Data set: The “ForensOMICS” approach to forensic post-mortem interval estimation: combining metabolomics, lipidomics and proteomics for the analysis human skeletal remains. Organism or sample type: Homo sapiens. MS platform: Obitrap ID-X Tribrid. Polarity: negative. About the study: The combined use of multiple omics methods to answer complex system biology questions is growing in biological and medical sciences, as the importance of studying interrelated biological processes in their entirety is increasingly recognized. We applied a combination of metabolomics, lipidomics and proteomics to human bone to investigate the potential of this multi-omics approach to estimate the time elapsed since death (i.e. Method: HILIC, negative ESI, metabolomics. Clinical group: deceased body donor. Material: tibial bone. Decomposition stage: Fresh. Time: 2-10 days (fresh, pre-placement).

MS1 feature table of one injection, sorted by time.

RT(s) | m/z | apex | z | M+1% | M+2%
103 | 381.176 | 6.6e4 | - | - | -
103 | 486.255 | 6.3e4 | - | - | -
103 | 468.968 | 6.1e4 | - | - | -
103 | 410.239 | 5.9e4 | - | - | -
103 | 450.233 | 5.0e4 | - | - | -
103 | 669.356 | 4.2e4 | - | - | -
104 | 438.233 | 7.3e4 | - | - | -
104 | 536.297 | 6.5e4 | - | - | -
104 | 437.214 | 6.2e4 | - | - | -
104 | 519.276 | 6.0e4 | - | - | -
104 | 529.299 | 5.7e4 | - | - | -
104 | 654.342 | 5.4e4 | - | - | -
104 | 379.228 | 4.4e4 | - | - | -
104 | 365.181 | 3.7e4 | - | - | -
105 | 497.271 | 1.5e5 | - | - | -
105 | 509.271 | 1.3e5 | - | - | -
105 | 412.218 | 1.3e5 | - | - | -
105 | 359.192 | 1.3e5 | - | - | -
105 | 353.181 | 1.2e5 | - | - | -
105 | 357.176 | 1.1e5 | - | - | -
105 | 475.269 | 1.1e5 | - | - | -
105 | 382.208 | 9.9e4 | - | - | -
105 | 542.292 | 6.6e4 | - | - | -
105 | 395.191 | 5.9e4 | - | - | -
105 | 474.273 | 5.2e4 | - | - | -
105 | 535.018 | 4.8e4 | - | - | -
105 | 419.189 | 4.7e4 | - | - | -
105 | 412.254 | 4.6e4 | - | - | -
105 | 361.150 | 4.4e4 | - | - | -
105 | 466.265 | 4.0e4 | - | - | -
105 | 371.192 | 1.5e5 | - | - | -
105 | 449.273 | 1.4e5 | - | - | -
105 | 369.176 | 1.3e5 | - | - | -
105 | 440.249 | 1.1e5 | - | - | -
105 | 370.208 | 1.1e5 | - | - | -
105 | 511.286 | 1.1e5 | - | - | -
105 | 384.223 | 1.1e5 | - | - | -
105 | 525.302 | 1.0e5 | - | - | -
105 | 523.287 | 1.0e5 | - | - | -
105 | 444.244 | 1.0e5 | - | - | -
105 | 388.218 | 1.0e5 | - | - | -
105 | 397.207 | 8.9e4 | - | - | -
105 | 398.239 | 8.9e4 | - | - | -
105 | 414.234 | 8.9e4 | - | - | -
105 | 430.229 | 8.5e4 | - | - | -
105 | 468.244 | 8.5e4 | - | - | -
105 | 375.272 | 7.8e4 | - | - | -
105 | 426.270 | 7.6e4 | - | - | -
105 | 367.197 | 7.2e4 | - | - | -
105 | 521.271 | 6.8e4 | - | - | -
105 | 506.288 | 6.5e4 | - | - | -
105 | 386.202 | 6.0e4 | - | - | -
105 | 566.292 | 6.0e4 | - | - | -
105 | 413.201 | 5.9e4 | - | - | -
105 | 612.950 | 5.8e4 | - | - | -
105 | 369.262 | 5.7e4 | - | - | -
105 | 407.169 | 5.7e4 | - | - | -
105 | 611.308 | 5.5e4 | - | - | -
105 | 452.249 | 4.9e4 | - | - | -
105 | 501.303 | 4.5e4 | - | - | -
105 | 464.327 | 4.3e4 | - | - | -
105 | 541.297 | 4.2e4 | - | - | -
105 | 614.291 | 4.2e4 | - | - | -
105 | 481.277 | 3.8e4 | - | - | -
105 | 464.249 | 3.7e4 | - | - | -
106 | 399.223 | 8.7e4 | - | - | -
106 | 401.238 | 7.8e4 | - | - | -
106 | 415.218 | 6.6e4 | - | - | -
106 | 499.287 | 6.0e4 | - | - | -
106 | 727.048 | 5.5e4 | - | - | -
106 | 795.034 | 5.4e4 | - | - | -
106 | 429.234 | 5.0e4 | - | - | -
106 | 459.006 | 4.5e4 | - | - | -
106 | 417.197 | 4.5e4 | - | - | -
106 | 473.169 | 4.5e4 | - | - | -
106 | 411.222 | 4.4e4 | - | - | -
106 | 551.317 | 3.5e4 | - | - | -
106 | 447.243 | 3.1e4 | - | - | -
106 | 373.207 | 1.3e5 | - | - | -
106 | 470.260 | 1.3e5 | - | - | -
106 | 792.856 | 1.1e5 | - | - | -
106 | 385.207 | 8.8e4 | - | - | -
106 | 472.276 | 8.4e4 | - | - | -
106 | 454.265 | 7.5e4 | - | - | -
106 | 458.260 | 7.4e4 | - | - | -
106 | 381.212 | 6.8e4 | - | - | -
106 | 413.238 | 6.2e4 | - | - | -
106 | 384.248 | 5.2e4 | - | - | -
106 | 537.302 | 5.1e4 | - | - | -
106 | 582.320 | 5.1e4 | - | - | -
106 | 428.249 | 4.5e4 | - | - | -
106 | 375.165 | 3.4e4 | - | - | -
106 | 424.253 | 3.3e4 | - | - | -
106 | 377.181 | 3.1e4 | - | - | -
107 | 444.280 | 1.2e5 | - | - | -
107 | 415.254 | 1.1e5 | - | - | -
107 | 372.282 | 9.9e4 | - | - | -
107 | 659.061 | 8.9e4 | - | - | -
107 | 442.265 | 8.6e4 | - | - | -
107 | 430.265 | 7.5e4 | - | - | -
107 | 401.202 | 7.5e4 | - | - | -
107 | 484.276 | 6.1e4 | - | - | -
107 | 552.313 | 5.8e4 | - | - | -
107 | 625.361 | 5.7e4 | - | - | -
107 | 353.218 | 5.3e4 | - | - | -
107 | 396.259 | 4.7e4 | - | - | -
107 | 469.276 | 4.6e4 | - | - | -
107 | 409.206 | 4.5e4 | - | - | -
107 | 480.244 | 4.5e4 | - | - | -
107 | 459.243 | 4.3e4 | - | - | -
107 | 377.193 | 4.0e4 | - | - | -
107 | 366.213 | 4.0e4 | - | - | -
107 | 487.287 | 3.9e4 | - | - | -
107 | 391.196 | 3.9e4 | - | - | -
107 | 639.341 | 3.6e4 | - | - | -
107 | 607.048 | 3.5e4 | - | - | -
107 | 369.213 | 1.6e5 | - | - | -
107 | 420.281 | 9.1e4 | - | - | -
107 | 860.843 | 6.9e4 | - | - | -
107 | 527.317 | 6.2e4 | - | - | -
107 | 469.108 | 6.1e4 | - | - | -
107 | 443.248 | 5.1e4 | - | - | -
107 | 357.213 | 4.7e4 | - | - | -
107 | 510.879 | 4.4e4 | - | - | -
107 | 395.278 | 4.1e4 | - | - | -
107 | 478.264 | 3.9e4 | - | - | -
107 | 411.256 | 3.7e4 | - | - | -
107 | 441.232 | 3.3e4 | - | - | -
107 | 417.233 | 3.3e4 | - | - | -
108 | 463.325 | 1.2e5 | - | - | -
108 | 383.227 | 9.5e4 | - | - | -
108 | 427.254 | 9.1e4 | - | - | -
108 | 705.074 | 6.5e4 | - | - | -
108 | 855.062 | 6.5e4 | - | - | -
108 | 500.307 | 6.4e4 | - | - | -
108 | 371.228 | 4.9e4 | - | - | -
108 | 425.238 | 4.4e4 | - | - | -
108 | 382.244 | 3.7e4 | - | - | -
109 | 401.120 | 1.1e5 | - | - | -
109 | 569.100 | 1.1e5 | - | - | -
109 | 369.249 | 1.0e5 | - | - | -
109 | 524.091 | 9.2e4 | - | - | -
109 | 387.233 | 8.6e4 | - | - | -
109 | 413.157 | 8.3e4 | - | - | -
109 | 489.211 | 8.3e4 | - | - | -
109 | 377.159 | 7.3e4 | - | - | -
109 | 398.275 | 6.7e4 | - | - | -
109 | 639.374 | 6.4e4 | - | - | -
109 | 596.335 | 6.3e4 | - | - | -
109 | 471.073 | 5.8e4 | - | - | -
109 | 876.817 | 5.2e4 | - | - | -
109 | 605.082 | 5.1e4 | - | - | -
109 | 565.333 | 5.1e4 | - | - | -
109 | 549.131 | 4.8e4 | - | - | -
109 | 773.062 | 4.4e4 | - | - | -
109 | 609.326 | 4.4e4 | - | - | -
109 | 576.970 | 4.4e4 | - | - | -
109 | 582.877 | 3.2e4 | - | - | -
109 | 458.158 | 3.2e4 | - | - | -
109 | 808.830 | 1.2e5 | - | - | -
109 | 688.830 | 1.2e5 | - | - | -
109 | 463.115 | 1.0e5 | - | - | -
109 | 787.076 | 9.9e4 | - | - | -
109 | 481.144 | 8.7e4 | - | - | -
109 | 643.441 | 8.3e4 | - | - | -
109 | 424.266 | 6.8e4 | - | - | -
109 | 653.360 | 6.6e4 | - | - | -
109 | 662.947 | 6.4e4 | - | - | -
109 | 871.037 | 6.2e4 | - | - | -
109 | 479.200 | 6.0e4 | - | - | -
109 | 537.095 | 6.0e4 | - | - | -
109 | 535.364 | 5.8e4 | - | - | -
109 | 396.131 | 5.6e4 | - | - | -
109 | 381.113 | 5.3e4 | - | - | -
109 | 539.061 | 5.3e4 | - | - | -
109 | 390.890 | 5.2e4 | - | - | -
109 | 439.266 | 5.1e4 | - | - | -
109 | 578.866 | 5.0e4 | - | - | -
109 | 374.905 | 4.8e4 | - | - | -
109 | 582.356 | 4.7e4 | - | - | -
109 | 585.074 | 4.7e4 | - | - | -
109 | 459.258 | 4.6e4 | - | - | -
109 | 554.323 | 4.4e4 | - | - | -
109 | 653.432 | 4.2e4 | - | - | -
109 | 492.253 | 3.9e4 | - | - | -
109 | 617.117 | 3.5e4 | - | - | -
109 | 358.197 | 3.4e4 | - | - | -
110 | 501.113 | 1.6e5 | - | - | -
110 | 363.233 | 1.5e5 | 1 | 33 | -
110 | 397.243 | 1.4e5 | - | - | -
110 | 620.843 | 1.3e5 | - | - | -
110 | 559.022 | 1.3e5 | - | - | -
110 | 395.128 | 1.3e5 | - | - | -
110 | 719.090 | 1.3e5 | 1 | 30 | -
110 | 411.213 | 1.1e5 | - | - | -
110 | 703.149 | 1.1e5 | - | - | -
110 | 515.183 | 1.0e5 | - | - | -
110 | 357.282 | 9.3e4 | - | - | -
110 | 735.064 | 9.0e4 | - | - | -
110 | 623.342 | 8.9e4 | - | - | -
